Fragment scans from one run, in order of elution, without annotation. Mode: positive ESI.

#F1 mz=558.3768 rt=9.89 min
MZ: 558.376, 446.252, 236.129, 254.138, 197.078, 255.144, 500.367, 388.237, 125.095, 151.073, 334.123, 234.111, 181.120, 448.263
Relative: 100, 46, 43, 32, 29, 29, 27, 25, 22, 22, 21, 21, 18, 18

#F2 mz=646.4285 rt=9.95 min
MZ: 646.427, 586.407, 262.146, 644.402, 526.388, 190.104, 280.154, 474.280, 234.149, 262.252, 477.319, 241.110, 534.301, 456.317
Relative: 100, 35, 24, 24, 20, 19, 19, 19, 18, 17, 16, 16, 14, 13

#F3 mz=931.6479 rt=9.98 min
MZ: 477.316, 478.322, 639.425, 563.354, 474.359, 479.333, 135.046, 214.151, 413.265, 323.129, 767.312, 530.318, 243.080, 577.234
Relative: 100, 31, 13, 12, 10, 10, 10, 9, 9, 8, 8, 8, 8, 8

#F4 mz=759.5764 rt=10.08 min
MZ: 391.283, 184.073, 392.285, 393.294, 185.077, 186.077, 389.339, 279.158, 124.087, 759.575, 756.643, 390.352, 432.304, 98.104
Relative: 100, 67, 22, 7, 4, 4, 3, 3, 2, 2, 2, 2, 2, 1

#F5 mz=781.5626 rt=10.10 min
MZ: 413.268, 391.281, 184.074, 414.265, 392.284, 778.566, 389.342, 599.493, 721.483, 725.540, 777.572, 130.162, 297.284, 601.503
Relative: 100, 93, 61, 53, 32, 20, 19, 18, 17, 15, 15, 14, 14, 14

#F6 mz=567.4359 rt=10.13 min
MZ: 248.127, 266.138, 202.121, 249.130, 425.394, 220.133, 147.116, 175.111, 203.123, 221.116, 230.120, 101.068, 310.320, 174.123
Relative: 100, 61, 43, 30, 16, 14, 12, 12, 11, 11, 10, 9, 9, 8

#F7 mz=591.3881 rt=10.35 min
MZ: 591.386, 211.057, 313.272, 480.252, 479.264, 264.268, 589.401, 212.057, 588.505, 297.218, 481.271, 532.358, 443.408, 229.072
Relative: 100, 23, 20, 16, 16, 15, 14, 14, 12, 11, 10, 10, 10, 10

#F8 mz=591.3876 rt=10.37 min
MZ: 591.386, 479.265, 213.077, 481.279, 543.432, 124.083, 423.213, 419.232, 264.270, 557.526, 167.071, 277.284, 531.377, 589.417
Relative: 100, 19, 18, 14, 10, 9, 9, 9, 8, 7, 7, 7, 7, 6

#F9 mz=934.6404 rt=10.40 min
MZ: 527.301, 581.237, 749.427, 637.299, 693.366, 471.236, 694.366, 675.358, 583.360, 415.176, 934.642, 750.426, 638.301, 472.243
Relative: 100, 84, 70, 61, 58, 50, 35, 32, 30, 30, 29, 28, 27, 25

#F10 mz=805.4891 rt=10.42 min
MZ: 471.238, 527.299, 415.179, 582.238, 416.178, 472.240, 581.236, 528.308, 619.284, 675.349, 149.061, 564.234, 184.070, 375.156
Relative: 100, 73, 68, 30, 29, 24, 24, 17, 17, 17, 16, 14, 13, 10

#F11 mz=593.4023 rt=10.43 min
MZ: 593.406, 213.074, 591.380, 195.065, 264.264, 313.268, 479.269, 481.279, 482.282, 534.395, 533.374, 95.082, 141.120, 253.108
Relative: 100, 61, 40, 34, 31, 28, 28, 28, 20, 17, 17, 16, 14, 14

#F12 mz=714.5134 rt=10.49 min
MZ: 575.502, 577.518, 576.518, 325.168, 251.090, 184.072, 95.081, 306.282, 294.216, 577.590, 575.568, 113.132, 239.242, 109.098
Relative: 100, 51, 43, 32, 30, 29, 26, 20, 17, 17, 16, 16, 16, 16

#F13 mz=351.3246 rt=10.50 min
MZ: 284.295, 184.072, 125.003, 109.103, 349.314, 83.082, 105.032, 93.066, 155.106, 166.100, 179.071, 82.059, 206.123, 264.268
Relative: 100, 51, 32, 27, 19, 17, 17, 15, 15, 15, 15, 15, 15, 15

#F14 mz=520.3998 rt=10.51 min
MZ: 250.144, 520.397, 278.138, 191.105, 296.148, 251.147, 408.275, 190.121, 149.090, 208.131, 480.513, 232.131, 279.139, 252.149
Relative: 100, 51, 35, 34, 33, 29, 22, 20, 16, 16, 15, 14, 12, 12

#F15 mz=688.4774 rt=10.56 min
MZ: 688.478, 269.101, 251.091, 205.092, 325.164, 631.424, 233.080, 686.450, 270.100, 579.310, 308.146, 519.287, 628.460, 326.167
Relative: 100, 73, 64, 33, 30, 24, 23, 21, 20, 17, 16, 16, 16, 12

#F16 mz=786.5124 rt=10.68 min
MZ: 786.515, 618.510, 617.505, 184.074, 279.086, 353.150, 297.099, 207.100, 346.160, 235.099, 287.173, 364.172, 298.107, 320.240
Relative: 100, 48, 41, 32, 28, 28, 27, 21, 18, 17, 16, 15, 15, 14

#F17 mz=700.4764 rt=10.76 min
MZ: 184.073, 700.476, 320.151, 640.452, 321.150, 302.133, 317.176, 641.468, 265.106, 698.508, 124.995, 292.152, 185.077, 256.133
Relative: 100, 93, 27, 15, 10, 9, 8, 7, 7, 7, 7, 7, 6, 6

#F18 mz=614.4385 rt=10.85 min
MZ: 614.438, 502.320, 124.081, 239.092, 503.325, 569.523, 97.098, 268.125, 270.248, 480.509, 165.110, 241.076, 277.150, 101.071
Relative: 100, 19, 15, 11, 10, 10, 9, 8, 8, 8, 8, 8, 8, 8

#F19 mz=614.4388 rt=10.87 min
MZ: 614.438, 502.313, 503.309, 391.187, 239.097, 390.195, 81.067, 318.305, 253.076, 577.518, 193.160, 203.029, 279.096, 124.083
Relative: 100, 45, 9, 8, 7, 7, 7, 7, 6, 6, 6, 6, 6, 6

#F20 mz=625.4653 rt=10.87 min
MZ: 253.067, 235.058, 207.061, 181.046, 191.069, 135.078, 623.383, 254.082, 623.507, 192.111, 264.258, 161.054, 163.074, 236.067
Relative: 100, 39, 21, 20, 20, 19, 19, 17, 16, 16, 14, 14, 14, 11

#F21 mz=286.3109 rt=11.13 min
MZ: 175.061, 186.053, 187.060, 188.069, 146.058, 147.062, 174.054, 240.225, 131.075, 164.812, 104.045, 111.036, 159.065, 162.062
Relative: 100, 59, 40, 40, 24, 17, 16, 16, 11, 11, 11, 10, 10, 10

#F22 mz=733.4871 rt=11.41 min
MZ: 733.486, 184.073, 279.089, 185.073, 261.095, 621.353, 349.210, 730.541, 731.535, 563.335, 486.379, 301.130, 124.086, 323.232
Relative: 100, 49, 25, 19, 19, 15, 15, 15, 14, 13, 13, 12, 11, 11

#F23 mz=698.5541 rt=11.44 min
MZ: 253.071, 163.074, 327.147, 310.132, 695.573, 254.079, 643.536, 408.304, 350.255, 85.100, 181.049, 643.450, 103.037, 246.207
Relative: 100, 38, 32, 23, 23, 23, 17, 16, 15, 15, 15, 15, 15, 14

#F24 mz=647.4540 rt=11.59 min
MZ: 264.268, 647.457, 645.539, 252.264, 229.069, 490.355, 211.060, 282.279, 339.299, 265.272, 645.480, 536.333, 631.648, 350.154
Relative: 100, 79, 40, 27, 23, 19, 19, 18, 17, 16, 16, 15, 15, 15

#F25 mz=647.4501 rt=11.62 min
MZ: 647.451, 264.269, 282.283, 587.422, 475.318, 631.612, 229.069, 211.056, 416.275, 333.233, 645.463, 644.546, 286.140, 537.621
Relative: 100, 65, 19, 18, 18, 16, 16, 16, 15, 14, 12, 12, 12, 12

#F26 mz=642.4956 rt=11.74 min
MZ: 253.069, 181.047, 207.065, 209.078, 309.129, 163.076, 191.068, 213.073, 181.083, 235.059, 153.053, 263.134, 339.291, 210.087
Relative: 100, 51, 47, 35, 33, 32, 29, 26, 20, 20, 19, 19, 19, 18

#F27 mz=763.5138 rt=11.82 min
MZ: 101.068, 184.073, 330.155, 761.616, 276.125, 404.214, 381.235, 94.060, 164.007, 363.784, 308.969, 348.137, 247.078, 648.467
Relative: 100, 26, 17, 16, 15, 14, 14, 13, 12, 12, 11, 11, 11, 11

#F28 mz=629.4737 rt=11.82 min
MZ: 629.477, 317.214, 146.088, 397.694, 289.198, 319.266, 230.144, 264.261, 148.983, 310.319, 265.275, 279.179, 138.094, 193.013
Relative: 100, 31, 17, 17, 14, 14, 13, 13, 13, 13, 13, 13, 12, 12

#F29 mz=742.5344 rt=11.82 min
MZ: 251.088, 269.103, 603.535, 381.224, 252.093, 308.151, 141.173, 120.966, 259.078, 146.983, 109.059, 643.516, 213.186, 217.128
Relative: 100, 52, 49, 31, 30, 19, 16, 16, 15, 15, 15, 14, 14, 14

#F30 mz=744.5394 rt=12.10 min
MZ: 744.540, 251.093, 546.524, 269.103, 603.542, 253.104, 282.327, 252.097, 262.172, 575.355, 265.241, 687.437, 617.609, 311.110
Relative: 100, 24, 20, 17, 16, 14, 14, 13, 12, 12, 12, 12, 12, 11

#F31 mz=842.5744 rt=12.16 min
MZ: 842.575, 782.572, 346.163, 364.184, 493.339, 267.880, 297.097, 328.155, 828.594, 189.098, 396.372, 702.838, 783.588, 182.184
Relative: 100, 25, 20, 17, 16, 15, 15, 15, 14, 13, 13, 13, 13, 13

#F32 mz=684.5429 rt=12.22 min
MZ: 225.077, 264.114, 681.506, 197.095, 219.876, 250.144, 226.085, 682.379, 379.213, 617.529, 439.191, 137.054, 614.447, 123.045
Relative: 100, 51, 38, 33, 33, 33, 32, 32, 31, 30, 30, 29, 29, 29

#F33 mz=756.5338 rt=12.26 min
MZ: 756.531, 320.143, 644.399, 696.519, 321.139, 184.071, 303.141, 265.099, 584.401, 207.071, 179.079, 256.129, 293.165, 175.129
Relative: 100, 10, 10, 9, 9, 8, 8, 8, 7, 6, 6, 6, 6, 5

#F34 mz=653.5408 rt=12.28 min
MZ: 225.074, 264.123, 192.134, 355.213, 207.062, 243.085, 226.081, 280.108, 161.057, 213.234, 264.332, 347.144, 207.199, 135.076
Relative: 100, 38, 19, 18, 17, 16, 11, 11, 9, 9, 8, 8, 7, 7

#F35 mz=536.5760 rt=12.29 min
MZ: 536.576, 299.059, 284.296, 298.346, 95.082, 152.054, 264.290, 341.018, 373.359, 402.159, 135.086, 285.293, 282.325, 295.206
Relative: 100, 15, 9, 8, 8, 7, 7, 7, 7, 7, 7, 7, 7, 7

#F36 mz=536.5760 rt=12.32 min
MZ: 536.577, 284.291, 264.269, 415.032, 309.166, 301.065, 90.973, 363.266, 365.174, 298.230, 283.309, 433.407, 533.461, 254.269
Relative: 100, 18, 17, 16, 12, 12, 10, 9, 9, 9, 9, 9, 8, 8

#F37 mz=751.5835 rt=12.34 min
MZ: 320.149, 321.150, 302.142, 696.516, 101.067, 339.168, 274.149, 256.129, 749.532, 292.151, 338.157, 450.289, 228.089, 644.416
Relative: 100, 22, 20, 15, 14, 14, 13, 11, 11, 11, 10, 10, 9, 8

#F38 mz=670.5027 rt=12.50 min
MZ: 670.501, 558.380, 559.369, 668.000, 420.913, 667.390, 336.113, 177.089, 408.956, 260.162, 668.648, 357.097, 217.078, 247.175
Relative: 100, 19, 19, 14, 14, 14, 13, 12, 12, 12, 12, 12, 11, 11

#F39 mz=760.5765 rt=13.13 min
MZ: 184.072, 760.579, 185.079, 758.556, 756.535, 647.438, 619.560, 757.547, 166.056, 591.495, 178.880, 237.077, 342.307, 357.236
Relative: 100, 36, 21, 13, 13, 13, 12, 12, 11, 11, 11, 11, 11, 11

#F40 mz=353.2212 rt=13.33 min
MZ: 148.085, 230.139, 124.083, 149.088, 184.074, 150.067, 231.138, 107.055, 130.094, 190.122, 296.151, 164.057, 269.167, 132.868
Relative: 100, 90, 32, 18, 12, 10, 10, 9, 9, 9, 9, 8, 8, 8

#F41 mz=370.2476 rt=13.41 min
MZ: 124.085, 125.087, 165.113, 83.042, 296.878, 92.886, 246.926, 146.860, 268.263, 83.058, 193.879, 215.024, 232.927, 276.878
Relative: 100, 18, 12, 12, 12, 11, 11, 11, 10, 10, 10, 10, 9, 9

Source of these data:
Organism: Pseudomonas aeruginosa
Acquired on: maXis
Strain: PA14
Treatment: no bicarbonate (control)
Project: Bicarbonate and Pseudomonas 3D
Accession: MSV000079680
